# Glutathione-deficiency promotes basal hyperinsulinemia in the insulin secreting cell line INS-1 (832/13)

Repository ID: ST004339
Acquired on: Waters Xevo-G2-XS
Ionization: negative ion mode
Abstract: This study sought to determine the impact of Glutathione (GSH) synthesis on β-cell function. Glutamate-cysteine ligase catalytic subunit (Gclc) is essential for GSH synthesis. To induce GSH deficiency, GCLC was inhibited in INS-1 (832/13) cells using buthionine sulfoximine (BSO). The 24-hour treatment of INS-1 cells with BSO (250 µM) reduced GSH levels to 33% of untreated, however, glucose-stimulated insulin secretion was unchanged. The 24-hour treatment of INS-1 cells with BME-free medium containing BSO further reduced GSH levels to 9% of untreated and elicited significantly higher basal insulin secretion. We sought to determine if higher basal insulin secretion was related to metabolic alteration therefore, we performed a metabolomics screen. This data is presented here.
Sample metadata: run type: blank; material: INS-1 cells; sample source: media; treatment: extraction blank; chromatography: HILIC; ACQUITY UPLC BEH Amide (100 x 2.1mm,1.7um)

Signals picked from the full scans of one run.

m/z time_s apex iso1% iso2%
395.087 66 4.0e3 - -
361.162 66 1.4e4 23 -
165.055 66 1.3e4 - -
397.081 66 3.9e3 - -
169.047 67 5.2e3 - -
209.128 67 6.0e3 - -
217.109 68 8.7e3 - -
278.941 68 6.5e3 - -
248.973 68 2.0e4 - -
248.970 68 1.8e4 - -
266.739 68 4.6e3 - -
180.840 69 6.0e3 - -
268.739 69 4.5e3 - -
182.824 69 7.0e3 - -
178.843 69 5.4e3 - -
285.092 69 4.6e3 - -
279.235 69 3.9e3 - -
271.225 70 4.8e3 17 -
309.171 70 1.1e4 - -
271.229 70 5.1e3 16 -
285.089 70 5.2e3 - -
255.088 70 3.9e3 - -
167.107 71 6.0e3 - -
345.154 72 1.9e4 20 -
234.923 72 1.2e4 - -
285.092 72 5.9e3 23 -
274.879 72 5.7e3 - -
281.106 73 4.4e3 - -
183.063 73 4.0e3 - -
237.090 73 7.6e3 - -
234.920 73 1.1e4 - -
285.089 73 5.9e3 - -
217.106 74 8.0e3 - -
249.112 74 6.6e3 - -
269.249 74 6.4e3 - -
193.084 74 5.6e3 - -
278.937 75 7.1e3 - -
129.054 75 7.1e3 - -
369.300 76 6.7e3 - -
79.956 76 4.7e3 - -
238.951 76 3.7e3 - -
155.946 76 5.2e3 - -
209.128 77 3.7e3 - -
254.908 77 1.9e4 - -
313.166 77 5.1e3 - -
201.021 78 4.5e3 - -
191.011 78 3.6e3 - -
280.996 78 3.9e3 - -
278.941 79 8.2e3 - -
279.231 79 3.8e3 - -
234.920 79 1.1e4 13 -
135.969 79 5.3e3 - -
241.073 79 4.2e3 - -
239.090 80 4.1e3 - -
115.032 80 7.1e3 - -
156.011 80 5.4e3 - -
227.201 80 4.4e3 - -
195.113 80 7.3e3 - -
248.970 81 1.9e4 - -
132.080 81 4.5e3 - -
181.023 83 7.8e3 - -
249.112 83 5.3e3 - -
248.973 84 1.9e4 - -
283.084 84 5.0e3 - -
251.094 84 3.6e3 - -
315.253 84 1.9e4 21 -
351.250 84 4.1e3 - -
281.106 85 5.0e3 - -
283.080 85 5.0e3 - -
209.153 85 9.7e3 - -
181.060 86 8.9e3 14 -
253.146 86 7.7e3 - -
108.044 86 9.5e3 - -
136.039 86 9.4e3 - -
375.030 86 5.9e3 - -
355.047 86 4.2e3 - -
217.109 87 9.4e3 - -
101.059 87 7.3e3 - -
183.063 87 3.9e3 - -
256.233 88 2.8e4 - -
211.035 88 3.8e3 - -
337.234 88 1.2e4 - -
217.106 88 7.8e3 - -
354.051 88 1.4e4 - -
239.090 89 4.0e3 - -
248.970 89 2.0e4 - -
165.064 90 8.0e3 - -
278.937 90 7.7e3 - -
114.934 91 5.7e3 - -
227.198 92 3.8e3 - -
248.079 94 9.4e3 - -
156.010 94 5.7e3 - -
165.056 94 2.5e4 - -
248.973 94 2.1e4 - -
185.037 94 4.2e3 - -
417.209 94 3.8e3 26 -
157.086 96 3.2e4 - -
150.054 96 4.8e3 - -
251.094 96 4.6e3 - -
199.097 96 3.7e3 - -
231.976 96 5.6e3 - -
135.970 96 4.8e3 - -
333.207 96 3.8e4 20 -
126.054 96 1.1e4 - -
187.132 96 9.2e3 - -
181.024 96 7.9e3 - -
281.106 96 6.1e3 - -
322.893 96 4.2e3 - -
355.283 96 3.9e3 - -
183.101 96 9.4e3 - -
265.149 96 9.3e3 - -
276.940 96 5.4e3 - -
169.085 96 4.1e3 - -
257.241 96 3.9e3 - -
269.249 97 6.9e3 - -
161.045 97 5.8e3 - -
218.972 97 4.6e3 - -
293.890 97 6.9e3 - -
233.923 97 4.7e4 - -
278.937 97 1.7e4 - -
258.958 97 1.2e4 15 -
292.060 97 7.0e3 - -
342.273 97 6.5e3 - -
294.888 97 5.7e3 - -
360.878 97 5.1e3 - -
198.991 97 4.6e3 - -
396.873 97 4.1e3 - -
279.235 97 3.7e3 - -
254.905 98 4.4e4 12 -
292.890 98 3.4e4 - -
257.960 98 1.7e4 - -
247.119 98 1.2e4 - -
194.938 98 1.1e4 - -
168.065 98 7.5e3 - -
342.996 98 6.0e3 24 -
314.873 98 2.9e4 - -
363.250 98 6.4e3 30 -
235.118 98 5.6e3 - -
235.922 98 3.8e3 - -
264.157 98 1.1e4 - -
155.946 98 1.0e4 - -
316.927 98 8.5e3 21 -
374.892 98 5.4e3 - -
332.882 98 4.8e3 - -
334.937 98 4.0e3 - -
358.890 98 3.6e3 24 -
234.923 99 3.6e4 - -
341.269 99 3.3e4 - -
300.911 99 1.2e4 - -
274.879 99 1.2e4 - -
238.951 99 7.3e3 - -
338.962 99 6.5e3 - -
392.850 99 5.7e3 29 37
315.870 99 5.6e3 - -
356.917 99 5.3e3 25 -
136.935 99 4.9e3 - -
279.231 99 4.2e3 22 -
414.831 99 4.0e3 - -
420.844 99 4.0e3 - -
434.862 99 3.9e3 28 -
240.946 99 3.8e3 - -
132.995 99 1.6e4 - -
210.973 99 1.1e4 - -
336.908 99 8.7e3 - -
221.031 99 8.4e3 - -
176.928 99 7.4e3 - -
227.201 99 6.6e3 - -
255.395 99 5.7e3 - -
167.107 99 4.7e3 - -
396.879 99 4.3e3 - -
283.084 99 4.3e3 - -
211.097 99 8.8e3 - -
276.940 100 5.5e3 17 -
299.105 100 5.1e3 23 -
159.064 100 3.7e3 - -
251.097 101 5.2e3 - -
241.070 102 5.3e3 - -
248.973 102 2.0e4 - -
287.993 104 4.4e3 - -
269.246 104 3.8e3 - -
278.941 104 6.6e3 - -
235.121 105 6.0e3 - -
434.212 105 7.7e3 36 -
248.076 106 4.2e3 - -
156.011 106 5.3e3 - -
399.248 107 4.0e3 - -
316.976 107 3.9e3 - -
258.958 107 4.5e3 - -
234.920 107 7.8e3 - -
265.046 107 1.2e4 - -
269.246 107 3.8e3 21 -
203.031 108 1.9e4 - -
254.908 108 1.4e4 - -
122.031 109 7.6e3 - -
189.015 109 6.6e3 - -
251.094 109 4.5e3 - -
282.251 110 4.4e3 - -
212.338 110 8.4e3 - -
278.937 111 6.2e3 - -
256.958 111 3.4e4 - -
